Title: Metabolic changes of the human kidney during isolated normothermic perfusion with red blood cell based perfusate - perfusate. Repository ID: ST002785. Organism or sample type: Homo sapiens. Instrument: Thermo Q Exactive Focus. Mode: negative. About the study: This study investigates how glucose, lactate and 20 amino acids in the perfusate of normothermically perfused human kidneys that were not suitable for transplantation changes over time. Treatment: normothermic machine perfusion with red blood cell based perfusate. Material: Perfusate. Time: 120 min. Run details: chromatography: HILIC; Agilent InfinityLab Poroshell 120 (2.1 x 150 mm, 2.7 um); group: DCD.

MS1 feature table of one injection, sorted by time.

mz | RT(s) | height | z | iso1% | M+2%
125.900 | 49 | 3.4e4 | - | - | -
235.953 | 52 | 3.1e4 | - | - | -
217.878 | 54 | 3.5e4 | - | - | -
157.976 | 55 | 3.8e4 | - | - | -
178.963 | 57 | 3.3e4 | - | - | -
276.931 | 57 | 5.0e4 | - | - | -
190.859 | 58 | 3.6e4 | - | - | -
125.900 | 58 | 3.2e4 | - | - | -
134.973 | 60 | 9.6e4 | - | - | -
96.986 | 61 | 8.6e4 | - | - | -
176.984 | 62 | 1.2e5 | - | - | -
141.924 | 62 | 6.1e4 | - | - | -
433.141 | 62 | 3.9e4 | 1 | 24 | -
246.950 | 63 | 2.8e5 | - | - | -
101.981 | 64 | 5.3e4 | - | - | -
344.037 | 65 | 3.5e4 | - | - | -
156.912 | 65 | 3.3e4 | - | - | -
293.179 | 67 | 1.3e5 | 1 | 16 | -
315.974 | 67 | 3.6e4 | - | - | -
273.080 | 67 | 9.2e4 | - | - | -
204.981 | 67 | 7.6e4 | - | - | -
279.164 | 67 | 5.4e4 | - | - | -
222.077 | 67 | 3.9e4 | - | - | -
197.020 | 67 | 3.3e4 | - | - | -
213.023 | 68 | 1.6e5 | - | - | -
309.174 | 68 | 1.2e5 | 1 | 16 | -
148.096 | 68 | 9.8e4 | - | - | -
201.023 | 68 | 9.7e4 | - | - | -
188.986 | 68 | 1.5e5 | - | - | -
206.929 | 68 | 7.5e4 | - | - | -
353.200 | 68 | 6.8e4 | 1 | 19 | -
208.926 | 68 | 5.1e4 | - | - | -
245.895 | 69 | 1.8e5 | - | - | -
183.005 | 69 | 5.2e4 | - | - | -
425.109 | 69 | 3.1e4 | - | - | -
271.985 | 70 | 5.9e4 | - | - | -
172.991 | 70 | 1.2e5 | - | - | -
210.088 | 71 | 1.6e5 | - | - | -
111.020 | 71 | 1.1e5 | - | - | -
250.145 | 71 | 7.9e4 | - | - | -
172.025 | 71 | 6.6e4 | - | - | -
218.057 | 71 | 5.8e4 | - | - | -
162.982 | 71 | 5.0e4 | - | - | -
182.009 | 71 | 4.3e4 | - | - | -
367.158 | 71 | 3.6e4 | - | - | -
323.168 | 71 | 3.1e4 | - | - | -
116.010 | 72 | 6.2e4 | - | - | -
369.174 | 72 | 4.1e4 | - | - | -
134.080 | 73 | 3.6e4 | - | - | -
157.872 | 73 | 1.5e5 | - | - | -
96.986 | 73 | 8.0e4 | - | - | -
179.918 | 73 | 7.0e4 | - | - | -
178.880 | 73 | 6.7e4 | - | - | -
146.908 | 73 | 5.4e4 | - | - | -
283.111 | 73 | 4.7e4 | - | - | -
181.917 | 73 | 3.0e4 | - | - | -
695.311 | 75 | 1.8e5 | 1 | 41 | 9
238.078 | 75 | 2.1e5 | 2 | 25 | -
91.022 | 76 | 9.2e4 | - | - | -
341.179 | 77 | 6.6e4 | - | - | -
432.088 | 77 | 6.5e4 | - | - | -
177.128 | 77 | 1.3e5 | 1 | 13 | -
357.068 | 77 | 4.4e4 | - | - | -
239.085 | 77 | 3.9e4 | - | - | -
91.022 | 78 | 2.0e5 | - | - | -
388.155 | 78 | 4.8e4 | - | - | -
327.163 | 78 | 9.8e4 | - | - | -
446.085 | 78 | 5.8e4 | - | - | -
179.056 | 78 | 4.0e4 | - | - | -
359.084 | 78 | 3.3e4 | - | - | -
242.176 | 79 | 2.6e5 | 1 | 14 | -
194.082 | 79 | 5.8e4 | - | - | -
452.072 | 79 | 3.6e4 | - | - | -
194.940 | 79 | 3.0e4 | - | - | -
259.028 | 79 | 2.6e5 | - | - | -
163.113 | 79 | 1.3e5 | - | - | -
191.858 | 79 | 3.1e4 | - | - | -
285.207 | 80 | 2.3e5 | 1 | 16 | -
205.087 | 80 | 1.1e5 | - | - | -
143.008 | 81 | 5.0e4 | - | - | -
179.071 | 81 | 4.9e4 | - | - | -
166.015 | 81 | 3.0e4 | - | - | -
212.002 | 81 | 1.1e5 | - | - | -
141.011 | 82 | 1.6e5 | - | - | -
206.942 | 82 | 2.8e5 | - | - | -
232.000 | 82 | 2.1e5 | - | - | -
153.103 | 83 | 1.8e5 | - | - | -
213.124 | 83 | 9.7e4 | - | - | -
225.069 | 84 | 2.0e5 | 2 | 25 | -
96.986 | 84 | 8.4e4 | - | - | -
225.561 | 84 | 4.5e4 | - | - | -
433.085 | 84 | 3.2e4 | - | - | -
259.137 | 84 | 2.2e5 | 1 | 12 | -
125.061 | 84 | 1.6e5 | - | - | -
313.164 | 84 | 4.3e4 | - | - | -
445.200 | 84 | 3.4e4 | - | - | -
273.080 | 85 | 3.6e4 | - | - | -
200.859 | 85 | 3.2e4 | - | - | -
221.104 | 85 | 2.1e5 | - | - | -
226.061 | 86 | 1.4e5 | - | - | -
232.993 | 86 | 1.1e5 | - | - | -
146.025 | 86 | 9.1e4 | - | - | -
211.046 | 86 | 7.9e4 | - | - | -
267.127 | 86 | 3.2e4 | - | - | -
329.248 | 86 | 1.5e5 | 1 | 27 | -
137.072 | 86 | 6.7e4 | - | - | -
204.981 | 86 | 6.0e4 | - | - | -
447.082 | 86 | 3.2e4 | - | - | -
130.957 | 86 | 4.0e4 | - | - | -
376.074 | 87 | 3.6e4 | - | - | -
119.947 | 87 | 8.7e4 | - | - | -
189.003 | 87 | 1.1e5 | - | - | -
208.926 | 87 | 4.0e4 | - | - | -
208.106 | 88 | 6.9e4 | - | - | -
232.059 | 88 | 6.4e4 | - | - | -
381.373 | 88 | 4.9e4 | - | - | -
159.869 | 88 | 4.3e4 | - | - | -
213.964 | 88 | 4.0e4 | - | - | -
431.087 | 88 | 1.9e5 | - | - | -
212.002 | 88 | 1.8e5 | - | - | -
445.085 | 88 | 1.7e5 | - | - | -
246.075 | 88 | 1.6e5 | - | - | -
387.097 | 88 | 1.5e5 | - | - | -
365.267 | 88 | 1.3e5 | - | - | -
363.251 | 88 | 1.2e5 | - | - | -
188.986 | 88 | 1.2e5 | - | - | -
331.264 | 88 | 1.1e5 | - | - | -
158.956 | 88 | 9.2e4 | - | - | -
207.139 | 88 | 8.6e4 | - | - | -
205.087 | 88 | 8.5e4 | - | - | -
397.368 | 88 | 7.9e4 | - | - | -
325.238 | 88 | 7.1e4 | - | - | -
242.056 | 88 | 6.7e4 | - | - | -
381.173 | 88 | 6.7e4 | - | - | -
383.190 | 88 | 6.4e4 | - | - | -
449.043 | 88 | 6.2e4 | - | - | -
201.023 | 88 | 5.8e4 | - | - | -
285.065 | 88 | 5.7e4 | - | - | -
341.250 | 88 | 5.3e4 | - | - | -
339.254 | 88 | 5.1e4 | - | - | -
365.231 | 88 | 5.0e4 | - | - | -
86.025 | 88 | 4.5e4 | - | - | -
198.954 | 88 | 4.4e4 | - | - | -
365.343 | 88 | 4.2e4 | - | - | -
270.089 | 88 | 4.2e4 | - | - | -
163.982 | 88 | 4.1e4 | - | - | -
307.264 | 89 | 2.8e5 | 1 | 19 | -
301.217 | 89 | 2.5e5 | 1 | 27 | -
315.058 | 89 | 2.4e5 | 1 | 25 | -
341.269 | 89 | 2.3e5 | 1 | 30 | 81
329.269 | 89 | 2.0e5 | - | - | -
327.254 | 89 | 2.0e5 | 1 | 26 | -
389.076 | 89 | 1.5e5 | 1 | 38 | 32
375.221 | 89 | 1.4e5 | - | - | -
565.521 | 89 | 1.3e5 | 1 | 44 | -
145.077 | 89 | 1.3e5 | - | - | -
563.504 | 89 | 1.2e5 | 1 | 34 | -
295.264 | 89 | 1.0e5 | - | - | -
337.311 | 89 | 9.2e4 | - | - | -
411.384 | 89 | 9.2e4 | - | - | -
213.023 | 89 | 8.5e4 | - | - | -
449.312 | 89 | 8.3e4 | - | - | -
257.939 | 89 | 7.8e4 | - | - | -
171.831 | 89 | 7.0e4 | - | - | -
357.937 | 89 | 6.2e4 | - | - | -
243.036 | 89 | 5.8e4 | - | - | -
317.225 | 89 | 4.5e4 | - | - | -
521.315 | 89 | 4.2e4 | - | - | -
185.996 | 89 | 4.0e4 | - | - | -
350.075 | 89 | 3.0e4 | - | - | -
225.025 | 89 | 2.8e5 | - | - | -
195.139 | 89 | 1.7e5 | - | - | -
91.022 | 89 | 1.5e5 | - | - | -
138.019 | 89 | 1.5e5 | - | - | -
172.991 | 89 | 1.1e5 | - | - | -
242.038 | 89 | 1.1e5 | - | - | -
301.060 | 89 | 9.6e4 | - | - | -
211.134 | 89 | 8.7e4 | - | - | -
447.296 | 89 | 8.3e4 | - | - | -
319.152 | 89 | 7.8e4 | - | - | -
454.051 | 89 | 6.8e4 | - | - | -
561.488 | 89 | 6.1e4 | - | - | -
206.163 | 89 | 5.8e4 | - | - | -
194.093 | 89 | 5.5e4 | - | - | -
330.919 | 89 | 5.2e4 | - | - | -
389.093 | 89 | 5.1e4 | - | - | -
570.350 | 89 | 4.4e4 | - | - | -
339.326 | 89 | 4.4e4 | - | - | -
271.985 | 89 | 4.4e4 | - | - | -
344.244 | 89 | 4.4e4 | - | - | -
197.118 | 89 | 3.6e4 | - | - | -
144.045 | 89 | 2.7e5 | - | - | -
298.046 | 89 | 2.3e5 | - | - | -
301.023 | 89 | 2.2e5 | 1 | 17 | -
169.050 | 89 | 2.1e5 | - | - | -
511.474 | 89 | 2.1e5 | 1 | 32 | -
539.505 | 89 | 2.0e5 | - | - | -
537.489 | 89 | 2.0e5 | 1 | 35 | -
375.024 | 89 | 1.7e5 | 1 | 27 | -
380.032 | 89 | 1.4e5 | - | - | -
